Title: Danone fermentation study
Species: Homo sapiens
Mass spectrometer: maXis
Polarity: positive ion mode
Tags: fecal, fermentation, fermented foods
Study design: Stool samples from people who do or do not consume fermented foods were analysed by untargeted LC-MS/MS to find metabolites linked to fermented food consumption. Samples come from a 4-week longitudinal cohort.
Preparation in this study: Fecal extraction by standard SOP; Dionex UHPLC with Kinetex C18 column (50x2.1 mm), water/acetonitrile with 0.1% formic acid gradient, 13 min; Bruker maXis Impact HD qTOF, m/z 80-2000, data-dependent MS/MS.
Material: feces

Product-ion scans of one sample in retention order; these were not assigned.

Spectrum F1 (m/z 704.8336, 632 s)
(87.043 28);
(101.095 28);
(117.092 41);
(175.132 26);
(186.121 22);
(233.175 24);
(305.870 23);
(325.216 21);
(365.134 79);
(704.835 100)

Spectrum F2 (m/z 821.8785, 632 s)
(90.980 11);
(337.104 11);
(453.294 13);
(476.292 10);
(808.548 11);
(818.912 16);
(819.610 17);
(819.902 24);
(820.244 39);
(821.886 100)

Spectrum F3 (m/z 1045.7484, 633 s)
(87.044 24);
(233.175 18);
(505.337 19);
(621.415 31);
(795.554 26);
(853.587 22);
(1024.197 22);
(1042.249 16);
(1044.231 55);
(1045.749 100)

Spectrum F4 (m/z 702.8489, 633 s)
(81.031 52);
(87.044 69);
(365.137 100);
(389.248 69);
(447.295 72);
(467.312 63);
(505.335 78);
(525.351 59);
(679.458 65);
(699.478 69)

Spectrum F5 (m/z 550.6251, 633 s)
(140.980 2);
(171.103 2);
(176.930 2);
(200.121 4);
(298.345 5);
(299.346 3);
(415.071 2);
(471.996 1);
(547.364 2);
(550.630 100)

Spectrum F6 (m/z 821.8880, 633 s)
(87.043 20);
(200.126 9);
(221.091 8);
(258.168 8);
(287.188 10);
(685.444 10);
(819.294 8);
(819.899 28);
(820.233 50);
(821.885 100)

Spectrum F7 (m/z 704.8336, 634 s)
(87.046 33);
(117.090 39);
(175.132 34);
(186.125 44);
(325.220 33);
(365.136 97);
(389.252 36);
(447.292 34);
(679.461 36);
(704.835 100)

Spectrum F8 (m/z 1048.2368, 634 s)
(795.549 3);
(853.579 3);
(911.625 3);
(1044.226 5);
(1044.728 5);
(1045.240 9);
(1045.744 5);
(1046.272 6);
(1046.700 22);
(1048.231 100)

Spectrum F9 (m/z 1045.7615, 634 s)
(87.045 29);
(563.372 26);
(737.508 21);
(795.536 18);
(796.542 17);
(853.592 24);
(912.626 18);
(969.666 24);
(1044.230 22);
(1045.752 100)

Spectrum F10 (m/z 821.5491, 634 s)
(81.030 10);
(87.043 12);
(626.408 8);
(685.429 10);
(706.140 12);
(803.218 11);
(818.253 11);
(818.580 11);
(819.908 32);
(821.549 100)

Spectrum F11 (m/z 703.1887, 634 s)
(99.080 58);
(117.091 88);
(247.832 100);
(306.206 56);
(365.143 66);
(380.247 66);
(389.247 50);
(467.304 64);
(505.333 68);
(525.352 61)

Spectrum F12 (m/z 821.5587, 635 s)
(87.043 8);
(337.103 6);
(387.255 5);
(629.512 5);
(796.053 5);
(818.575 13);
(819.587 7);
(819.676 7);
(819.894 32);
(821.550 100)

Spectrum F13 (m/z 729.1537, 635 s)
(685.435 100);
(686.437 53);
(706.149 53);
(706.486 50);
(706.826 31);
(707.159 25);
(725.155 19);
(725.500 30);
(725.813 19);
(727.472 60)

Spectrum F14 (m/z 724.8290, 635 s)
(87.046 9);
(685.436 100);
(686.439 46);
(705.813 9);
(706.149 18);
(706.481 30);
(721.507 9);
(722.515 10);
(723.164 9);
(724.826 11)

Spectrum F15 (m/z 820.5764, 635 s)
(87.044 63);
(233.166 42);
(706.819 40);
(791.623 44);
(803.239 42);
(806.228 47);
(816.560 93);
(817.559 57);
(818.583 45);
(820.567 100)

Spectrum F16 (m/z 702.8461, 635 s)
(99.081 65);
(117.093 54);
(365.135 100);
(438.289 73);
(467.315 85);
(496.336 64);
(563.381 65);
(621.424 57);
(679.460 57);
(699.483 56)

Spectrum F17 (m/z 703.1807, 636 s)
(99.081 63);
(101.096 58);
(117.093 75);
(267.178 64);
(305.875 100);
(325.220 79);
(365.135 90);
(496.336 62);
(505.343 57);
(621.419 75)

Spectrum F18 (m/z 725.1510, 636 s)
(99.081 12);
(685.430 100);
(686.444 34);
(687.452 9);
(705.801 8);
(706.154 20);
(706.490 28);
(706.819 25);
(721.503 10);
(725.153 45)

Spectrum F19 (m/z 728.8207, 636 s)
(685.437 100);
(686.442 60);
(706.150 35);
(706.483 44);
(707.160 16);
(725.162 34);
(725.485 55);
(725.579 21);
(725.827 31);
(726.171 20)

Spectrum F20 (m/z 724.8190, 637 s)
(87.044 14);
(685.434 100);
(686.438 25);
(687.451 12);
(706.151 23);
(706.484 31);
(706.824 23);
(722.506 8);
(723.161 10);
(724.815 67)

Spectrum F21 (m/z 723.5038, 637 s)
(87.045 14);
(117.089 7);
(296.191 11);
(315.200 9);
(588.544 8);
(685.437 100);
(686.438 22);
(706.483 17);
(707.449 7);
(721.502 20)

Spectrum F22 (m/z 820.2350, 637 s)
(287.184 28);
(365.131 26);
(806.537 42);
(816.061 50);
(816.588 32);
(817.097 27);
(817.576 36);
(818.062 28);
(818.577 37);
(820.230 100)

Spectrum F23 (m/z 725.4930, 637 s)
(685.434 96);
(686.442 46);
(706.151 27);
(706.482 76);
(706.816 29);
(722.521 16);
(723.174 17);
(723.494 36);
(723.829 35);
(725.490 100)

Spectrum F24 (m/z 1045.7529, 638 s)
(87.044 32);
(505.336 21);
(563.380 24);
(621.415 32);
(679.455 27);
(737.490 20);
(795.544 27);
(853.597 25);
(1044.211 21);
(1045.742 100)

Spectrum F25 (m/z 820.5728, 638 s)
(81.032 23);
(87.042 34);
(117.091 19);
(203.126 18);
(706.484 27);
(816.562 28);
(818.251 33);
(818.582 30);
(818.888 24);
(820.573 100)

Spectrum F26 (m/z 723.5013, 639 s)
(81.030 11);
(87.044 27);
(685.436 100);
(686.437 27);
(706.152 16);
(720.519 14);
(721.471 13);
(721.511 12);
(721.807 12);
(723.498 16)

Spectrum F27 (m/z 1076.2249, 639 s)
(87.043 10);
(203.126 11);
(451.468 8);
(957.362 8);
(1029.984 9);
(1046.696 8);
(1048.241 9);
(1073.264 21);
(1073.740 13);
(1076.226 100)

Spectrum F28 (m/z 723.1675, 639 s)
(81.032 19);
(87.044 29);
(99.080 20);
(101.096 22);
(117.091 22);
(287.188 19);
(685.434 100);
(686.432 34);
(721.506 28);
(723.163 79)

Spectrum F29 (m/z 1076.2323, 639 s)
(81.032 6);
(87.044 17);
(476.292 6);
(906.970 6);
(1047.746 8);
(1048.234 7);
(1073.233 10);
(1073.746 21);
(1074.254 12);
(1076.227 100)

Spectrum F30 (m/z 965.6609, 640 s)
(302.208 13);
(600.701 13);
(821.891 17);
(921.606 18);
(943.665 15);
(961.154 13);
(961.666 19);
(962.652 16);
(963.673 16);
(965.657 100)

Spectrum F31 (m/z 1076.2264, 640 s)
(200.123 5);
(341.193 3);
(660.446 4);
(1024.185 4);
(1053.242 4);
(1053.728 4);
(1073.243 17);
(1073.756 18);
(1074.255 16);
(1076.228 100)

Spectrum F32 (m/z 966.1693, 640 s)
(256.784 7);
(365.140 7);
(378.302 7);
(822.214 8);
(943.144 7);
(963.184 8);
(963.661 16);
(963.737 8);
(964.182 18);
(966.157 100)

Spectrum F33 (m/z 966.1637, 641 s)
(90.981 9);
(226.966 9);
(588.873 10);
(942.675 17);
(960.347 9);
(963.192 15);
(963.575 11);
(963.682 38);
(964.167 15);
(966.168 100)

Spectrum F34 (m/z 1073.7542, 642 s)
(87.044 50);
(88.045 16);
(811.955 11);
(1052.739 15);
(1053.215 21);
(1053.719 14);
(1070.756 11);
(1071.275 33);
(1071.772 18);
(1073.752 100)

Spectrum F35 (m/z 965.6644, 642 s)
(244.046 12);
(942.651 16);
(944.169 12);
(961.671 19);
(962.162 14);
(962.655 13);
(963.173 25);
(963.641 21);
(963.678 23);
(965.670 100)

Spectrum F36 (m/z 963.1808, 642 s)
(586.384 17);
(724.800 22);
(921.611 19);
(938.632 19);
(943.155 16);
(958.689 27);
(959.642 100);
(960.147 100);
(960.647 83);
(961.170 74)

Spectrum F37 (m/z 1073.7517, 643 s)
(81.032 17);
(87.044 47);
(261.171 13);
(866.664 13);
(1052.728 19);
(1053.248 16);
(1053.714 22);
(1070.794 22);
(1071.271 13);
(1073.737 100)

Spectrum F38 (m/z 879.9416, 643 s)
(81.030 8);
(87.042 11);
(158.962 8);
(217.103 8);
(769.526 8);
(858.606 8);
(876.634 24);
(877.950 20);
(878.273 30);
(879.929 100)

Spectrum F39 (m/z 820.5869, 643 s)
(186.136 37);
(255.164 37);
(771.505 37);
(785.543 37);
(797.191 37);
(816.574 62);
(817.065 41);
(818.583 51);
(818.927 51);
(820.582 100)

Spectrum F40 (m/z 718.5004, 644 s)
(81.031 36);
(87.043 100);
(117.089 40);
(203.130 44);
(229.144 33);
(438.290 30);
(715.475 81);
(715.821 75);
(716.152 51);
(716.474 47)

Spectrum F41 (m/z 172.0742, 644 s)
(89.071 9);
(113.025 7);
(128.139 6);
(130.062 100);
(131.057 16)

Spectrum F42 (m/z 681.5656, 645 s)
(337.069 7);
(337.104 51);
(338.106 16);
(365.136 100);
(366.142 27);
(439.200 5);
(663.448 6);
(678.416 16);
(679.445 5);
(681.562 29)

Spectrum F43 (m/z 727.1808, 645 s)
(685.432 19);
(686.433 11);
(723.499 8);
(723.844 7);
(724.165 6);
(724.533 6);
(724.816 53);
(725.150 77);
(725.494 100);
(725.593 12)

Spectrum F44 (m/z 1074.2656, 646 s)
(87.043 100);
(203.128 27);
(337.108 31);
(545.357 24);
(649.406 23);
(737.519 21);
(911.635 23);
(1052.729 37);
(1053.217 43);
(1053.713 25)

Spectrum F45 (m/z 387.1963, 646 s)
(102.072 6);
(283.150 5);
(324.325 5);
(341.195 16);
(384.661 5);
(385.191 14);
(385.257 38);
(385.300 11);
(385.367 5);
(387.200 100)

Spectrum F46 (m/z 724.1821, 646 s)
(81.030 20);
(87.044 58);
(175.135 34);
(200.121 23);
(305.878 22);
(563.373 22);
(685.433 100);
(686.440 30);
(721.507 27);
(724.178 84)

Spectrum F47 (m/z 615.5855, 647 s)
(87.043 3);
(101.073 3);
(244.176 3);
(413.250 3);
(611.887 3);
(612.411 9);
(613.336 5);
(613.368 3);
(613.443 4);
(615.579 100)

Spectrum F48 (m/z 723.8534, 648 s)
(87.043 49);
(117.091 23);
(186.124 26);
(215.147 23);
(306.207 18);
(505.336 18);
(685.436 100);
(686.435 32);
(721.503 31);
(723.845 60)

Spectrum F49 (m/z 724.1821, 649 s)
(81.031 45);
(87.044 35);
(99.079 25);
(117.091 39);
(244.166 35);
(273.181 24);
(621.425 26);
(685.438 100);
(686.443 44);
(724.179 90)

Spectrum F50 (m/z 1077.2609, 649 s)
(795.540 5);
(1035.773 4);
(1052.731 8);
(1073.242 7);
(1073.766 10);
(1074.257 16);
(1074.777 8);
(1075.294 10);
(1075.741 33);
(1077.250 100)

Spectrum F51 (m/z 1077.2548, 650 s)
(117.092 9);
(389.258 4);
(1053.236 4);
(1073.266 9);
(1073.755 4);
(1074.256 16);
(1074.781 6);
(1075.267 10);
(1075.723 32);
(1077.254 100)

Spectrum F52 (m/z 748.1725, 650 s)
(676.586 23);
(725.508 100);
(725.844 86);
(726.173 64);
(726.836 29);
(744.167 33);
(744.505 62);
(744.826 66);
(745.173 63);
(745.499 33)

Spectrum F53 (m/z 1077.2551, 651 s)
(87.044 5);
(737.508 5);
(911.636 4);
(1048.234 4);
(1073.250 6);
(1074.249 7);
(1074.770 10);
(1075.262 12);
(1075.733 16);
(1077.250 100)

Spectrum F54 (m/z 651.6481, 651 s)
(337.105 100);
(338.108 16);
(648.130 6);
(648.440 8);
(648.486 3);
(648.765 4);
(649.429 10);
(651.653 6)

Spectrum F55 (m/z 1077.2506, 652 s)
(117.092 5);
(313.192 4);
(853.598 6);
(1073.223 5);
(1073.747 6);
(1074.262 13);
(1074.768 9);
(1075.283 11);
(1075.723 35);
(1077.248 100)

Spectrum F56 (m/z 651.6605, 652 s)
(101.098 3);
(337.107 100);
(338.109 35);
(339.113 4);
(365.143 3);
(648.102 5);
(648.432 19);
(649.095 5);
(649.412 6)

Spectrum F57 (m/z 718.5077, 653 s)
(87.042 64);
(99.078 46);
(117.091 100);
(157.121 42);
(175.134 43);
(247.828 48);
(267.179 49);
(273.186 44);
(305.873 64);
(447.291 46)

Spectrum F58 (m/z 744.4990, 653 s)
(87.045 25);
(337.105 28);
(725.473 27);
(725.514 24);
(725.827 55);
(726.156 18);
(741.488 18);
(742.483 19);
(742.845 34);
(744.499 100)

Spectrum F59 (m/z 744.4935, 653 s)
(87.044 16);
(258.158 12);
(725.491 31);
(725.828 48);
(726.161 27);
(726.507 20);
(741.505 23);
(742.505 36);
(742.842 25);
(744.492 100)

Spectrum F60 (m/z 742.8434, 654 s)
(81.030 51);
(87.046 52);
(203.119 35);
(337.103 83);
(425.220 67);
(689.482 39);
(719.546 34);
(725.496 61);
(740.137 37);
(742.837 100)

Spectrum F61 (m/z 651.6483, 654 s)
(228.055 4);
(337.103 100);
(338.107 18);
(339.110 4);
(648.096 6);
(648.438 13);
(648.908 3);
(649.400 5);
(649.448 5)

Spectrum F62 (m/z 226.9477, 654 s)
(90.956 4);
(90.977 100);
(117.980 7);
(132.992 3);
(140.994 9);
(158.963 44);
(161.965 4);
(179.982 6);
(184.983 10);
(225.109 4)

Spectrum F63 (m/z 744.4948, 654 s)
(81.032 11);
(87.042 13);
(229.140 10);
(725.493 17);
(725.830 32);
(726.174 25);
(726.500 9);
(742.519 31);
(742.838 22);
(744.494 100)

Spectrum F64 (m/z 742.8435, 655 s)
(87.043 76);
(337.100 100);
(425.203 42);
(426.217 64);
(455.313 37);
(615.586 42);
(725.505 55);
(739.464 42);
(739.518 40);
(742.849 97)

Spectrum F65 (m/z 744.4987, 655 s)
(87.045 17);
(229.147 9);
(725.497 29);
(725.836 21);
(726.169 23);
(741.206 9);
(741.985 11);
(742.521 23);
(742.854 24);
(744.498 100)

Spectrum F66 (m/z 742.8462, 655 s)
(87.046 100);
(229.141 22);
(425.221 37);
(725.499 33);
(725.829 31);
(726.163 31);
(729.132 24);
(738.747 23);
(741.190 23);
(742.844 45)

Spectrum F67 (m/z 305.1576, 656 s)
(90.966 3);
(113.053 3);
(145.080 3);
(212.231 9);
(213.239 3);
(246.039 4);
(273.729 4);
(281.904 4);
(303.181 4);
(305.158 100)

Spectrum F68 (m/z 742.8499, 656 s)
(87.044 100);
(200.133 34);
(295.865 35);
(337.107 47);
(425.220 93);
(650.426 26);
(725.501 31);
(740.852 27);
(741.195 56);
(742.843 95)

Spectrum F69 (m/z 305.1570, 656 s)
(90.979 3);
(164.056 3);
(179.033 3);
(190.900 3);
(238.948 3);
(263.161 3);
(277.153 3);
(287.096 4);
(303.077 4);
(305.156 100)

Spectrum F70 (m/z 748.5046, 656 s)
(725.504 52);
(725.830 68);
(726.160 25);
(726.503 21);
(726.829 15);
(744.497 76);
(744.833 100);
(745.174 62);
(745.504 42);
(746.176 19)

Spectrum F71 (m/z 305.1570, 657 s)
(80.050 3);
(91.052 5);
(198.095 4);
(218.965 3);
(264.991 3);
(287.205 3);
(303.129 5);
(303.161 2);
(303.195 2);
(305.157 100)

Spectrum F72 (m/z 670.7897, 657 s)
(99.080 31);
(264.125 28);
(337.095 29);
(365.137 45);
(667.114 56);
(667.454 57);
(667.788 31);
(668.134 51);
(668.604 29);
(670.787 100)

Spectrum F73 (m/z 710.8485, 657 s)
(115.074 12);
(117.093 12);
(166.131 22);
(337.105 30);
(365.137 100);
(366.138 66);
(707.446 15);
(707.562 38);
(708.487 17);
(708.581 15)

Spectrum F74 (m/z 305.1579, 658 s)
(113.060 6);
(114.058 3);
(212.236 8);
(213.240 3);
(214.914 3);
(237.985 3);
(287.224 3);
(303.138 4);
(303.169 5);
(305.158 100)

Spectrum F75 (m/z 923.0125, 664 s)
(247.933 11);
(319.934 7);
(321.929 14);
(453.948 9);
(545.956 7);
(565.964 25);
(677.974 50);
(789.989 61);
(790.990 10);
(923.013 100)

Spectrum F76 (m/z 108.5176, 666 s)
(77.003 14);
(77.999 13);
(86.008 38);
(87.003 87);
(95.012 40);
(96.009 100);
(98.013 25);
(104.017 15);
(105.014 23);
(106.015 27)

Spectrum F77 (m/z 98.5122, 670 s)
(77.998 11);
(79.077 6);
(87.004 100);
(88.005 13);
(90.949 8);
(95.012 5);
(96.009 94);
(97.010 20)

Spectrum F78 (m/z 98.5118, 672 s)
(78.001 7);
(80.973 3);
(87.004 100);
(88.000 4);
(88.952 3);
(90.948 3);
(95.010 5);
(96.009 62);
(97.009 10)

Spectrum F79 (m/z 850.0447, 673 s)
(245.935 5);
(359.942 6);
(563.967 3);
(599.593 3);
(675.977 14);
(747.214 4);
(808.001 100);
(809.014 20);
(810.028 5);
(850.052 25)

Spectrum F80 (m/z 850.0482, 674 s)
(245.936 8);
(319.933 6);
(543.961 4);
(655.976 4);
(675.975 11);
(695.986 5);
(808.000 100);
(809.001 20);
(809.997 5);
(850.049 24)

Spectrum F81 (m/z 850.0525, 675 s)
(245.938 6);
(359.947 4);
(563.967 5);
(655.980 5);
(675.980 11);
(808.000 100);
(808.105 3);
(809.002 25);
(850.047 24)

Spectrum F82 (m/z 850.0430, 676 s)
(248.923 4);
(299.926 3);
(543.961 5);
(655.977 4);
(675.983 4);
(807.871 4);
(808.001 100);
(809.005 15);
(850.046 35)

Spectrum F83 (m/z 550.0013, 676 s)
(115.961 19);
(133.970 24);
(247.935 6);
(470.992 7);
(525.993 6);
(526.491 7);
(526.994 100);
(527.496 34);
(527.998 13);
(528.499 6)

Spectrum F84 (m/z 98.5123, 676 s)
(77.999 7);
(86.007 3);
(87.004 100);
(88.005 5);
(90.947 9);
(95.012 4);
(96.010 82);
(97.011 5)

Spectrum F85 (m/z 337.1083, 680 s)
(98.987 9);
(250.883 3);
(268.892 5);
(294.840 3);
(311.055 3);
(312.836 4);
(320.907 2);
(330.847 20);
(331.854 2);
(337.105 100)

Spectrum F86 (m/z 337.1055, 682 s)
(98.984 8);
(178.958 2);
(250.881 2);
(285.894 2);
(288.898 2);
(296.878 2);
(312.836 6);
(330.845 17);
(332.893 2);
(337.104 100)

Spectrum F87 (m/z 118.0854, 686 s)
(94.944 7);
(107.950 6);
(118.086 100)

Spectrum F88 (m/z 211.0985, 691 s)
(81.047 7);
(84.942 8);
(89.062 7);
(91.055 7);
(105.032 16);
(149.060 100);
(150.061 17);
(183.096 6);
(188.926 25);
(193.926 9)

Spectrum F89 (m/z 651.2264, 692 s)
(105.037 9);
(337.040 20);
(337.107 100);
(337.172 13);
(338.109 33);
(391.101 8);
(459.750 10);
(472.777 10);
(550.921 8);
(593.031 8)

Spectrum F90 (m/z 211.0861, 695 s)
(105.035 39);
(129.970 10);
(149.060 100);
(150.060 14);
(168.015 10);
(170.912 16);
(172.951 12);
(175.028 10);
(188.930 13);
(195.124 11)

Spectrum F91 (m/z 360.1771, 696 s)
(93.070 5);
(95.049 4);
(105.033 21);
(108.072 5);
(163.053 6);
(163.077 100);
(164.078 20);
(293.898 4);
(314.874 22);
(344.893 4)

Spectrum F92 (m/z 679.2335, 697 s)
(105.032 7);
(148.892 10);
(227.958 8);
(233.077 8);
(234.922 9);
(244.921 7);
(337.105 45);
(365.136 100);
(366.142 35);
(597.959 13)

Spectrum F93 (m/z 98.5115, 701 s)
(80.974 11);
(86.004 8);
(87.004 100);
(90.949 7);
(91.951 5);
(96.009 78);
(97.009 6)

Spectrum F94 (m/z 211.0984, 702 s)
(82.074 4);
(105.017 5);
(105.035 18);
(136.046 6);
(136.921 5);
(149.060 100);
(150.062 6);
(188.927 6);
(195.120 10);
(211.099 9)

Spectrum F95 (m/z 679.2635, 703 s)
(328.904 11);
(337.106 67);
(338.106 8);
(361.836 8);
(365.135 100);
(366.140 38);
(532.886 7);
(561.336 8);
(608.872 9);
(672.590 9)

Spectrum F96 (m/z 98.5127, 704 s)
(80.966 19);
(87.003 100);
(95.011 21);
(96.009 83)

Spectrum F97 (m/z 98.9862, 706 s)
(80.973 4);
(87.004 7);
(90.947 7);
(94.011 4);
(96.010 27);
(97.014 6);
(98.984 100)

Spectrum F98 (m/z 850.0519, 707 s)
(236.959 4);
(411.941 4);
(431.949 8);
(563.971 10);
(655.981 4);
(675.980 13);
(695.973 5);
(807.999 100);
(809.004 18);
(850.045 29)

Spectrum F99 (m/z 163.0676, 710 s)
(86.955 9);
(91.054 11);
(95.046 9);
(105.034 100);
(117.975 8);
(133.000 13);
(134.998 8);
(135.070 10);
(135.988 8);
(140.982 12)

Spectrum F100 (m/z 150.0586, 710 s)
(77.037 12);
(89.059 11);
(105.035 88);
(106.035 11);
(126.972 24);
(128.018 9);
(130.979 11);
(132.006 15);
(140.953 10);
(150.062 100)

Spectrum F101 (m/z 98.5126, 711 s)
(86.982 15);
(87.007 100);
(88.951 16);
(95.967 18);
(96.010 27)

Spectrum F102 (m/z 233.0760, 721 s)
(131.985 5);
(153.098 8);
(167.011 6);
(190.954 7);
(197.021 9);
(205.163 6);
(210.939 14);
(215.015 8);
(218.076 9);
(233.077 100)

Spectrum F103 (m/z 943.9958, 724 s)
(267.098 9);
(309.090 11);
(330.967 7);
(408.744 9);
(605.048 8);
(694.525 7);
(902.643 7);
(912.644 9);
(927.598 7);
(943.983 100)

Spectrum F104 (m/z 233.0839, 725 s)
(105.032 97);
(145.017 42);
(146.988 33);
(152.079 33);
(173.178 44);
(181.037 32);
(186.937 26);
(191.915 29);
(211.938 100);
(223.043 29)

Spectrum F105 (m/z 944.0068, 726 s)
(246.923 12);
(342.923 10);
(521.969 9);
(612.694 8);
(649.174 8);
(742.150 11);
(851.836 10);
(895.285 12);
(921.999 10);
(943.998 100)

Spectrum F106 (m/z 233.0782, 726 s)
(97.099 8);
(105.036 27);
(177.045 7);
(178.080 8);
(193.931 10);
(209.950 8);
(210.948 7);
(211.938 14);
(218.071 14);
(233.075 100)

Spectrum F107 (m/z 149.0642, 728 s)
(105.033 25);
(105.095 1);
(122.034 1);
(125.003 1);
(125.036 1);
(131.996 1);
(133.017 1);
(136.045 1);
(144.984 1);
(149.060 100)

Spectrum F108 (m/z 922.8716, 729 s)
(247.934 33);
(319.933 13);
(321.930 29);
(341.932 15);
(433.942 17);
(453.948 23);
(565.964 35);
(677.977 82);
(789.988 100);
(790.990 17)

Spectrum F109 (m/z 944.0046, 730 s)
(337.103 21);
(353.282 8);
(406.831 8);
(456.836 9);
(480.571 9);
(683.830 10);
(742.558 10);
(768.951 8);
(835.385 8);
(943.991 100)

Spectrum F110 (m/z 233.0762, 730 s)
(148.972 6);
(155.071 6);
(158.926 6);
(168.942 6);
(170.910 7);
(198.017 6);
(208.952 6);
(211.941 23);
(215.031 11);
(233.077 100)

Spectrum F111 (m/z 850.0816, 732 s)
(240.004 4);
(359.949 4);
(431.944 4);
(563.976 5);
(583.977 5);
(675.981 7);
(695.986 4);
(807.901 4);
(808.003 100);
(809.004 23)

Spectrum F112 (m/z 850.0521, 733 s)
(245.937 6);
(411.941 4);
(431.944 5);
(563.968 6);
(655.966 4);
(675.973 10);
(808.001 100);
(808.933 5);
(808.998 19);
(850.044 36)

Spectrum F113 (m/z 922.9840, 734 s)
(245.937 14);
(247.934 27);
(319.934 14);
(321.930 26);
(453.950 19);
(565.963 41);
(677.975 86);
(678.977 16);
(789.989 100);
(790.990 17)

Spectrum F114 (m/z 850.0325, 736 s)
(245.937 8);
(431.951 7);
(523.957 4);
(583.967 4);
(675.978 11);
(807.998 100);
(808.993 24);
(809.047 8);
(810.009 7);
(850.037 24)

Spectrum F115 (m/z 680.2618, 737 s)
(97.063 4);
(153.002 4);
(285.033 4);
(337.106 33);
(338.103 8);
(365.086 9);
(365.136 100);
(366.140 16);
(489.970 5);
(541.967 5)

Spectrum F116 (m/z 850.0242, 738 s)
(317.937 5);
(451.951 6);
(543.959 7);
(563.960 7);
(655.965 6);
(675.977 19);
(807.831 6);
(807.999 100);
(808.942 7);
(809.009 18)

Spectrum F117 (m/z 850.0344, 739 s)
(148.024 4);
(245.932 5);
(543.947 5);
(563.976 5);
(655.976 4);
(675.972 13);
(807.999 100);
(809.009 16);
(810.000 5);
(850.044 28)

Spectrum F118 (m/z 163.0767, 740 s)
(80.944 5);
(91.054 6);
(105.032 29);
(139.984 5);
(148.976 11);
(163.075 100)
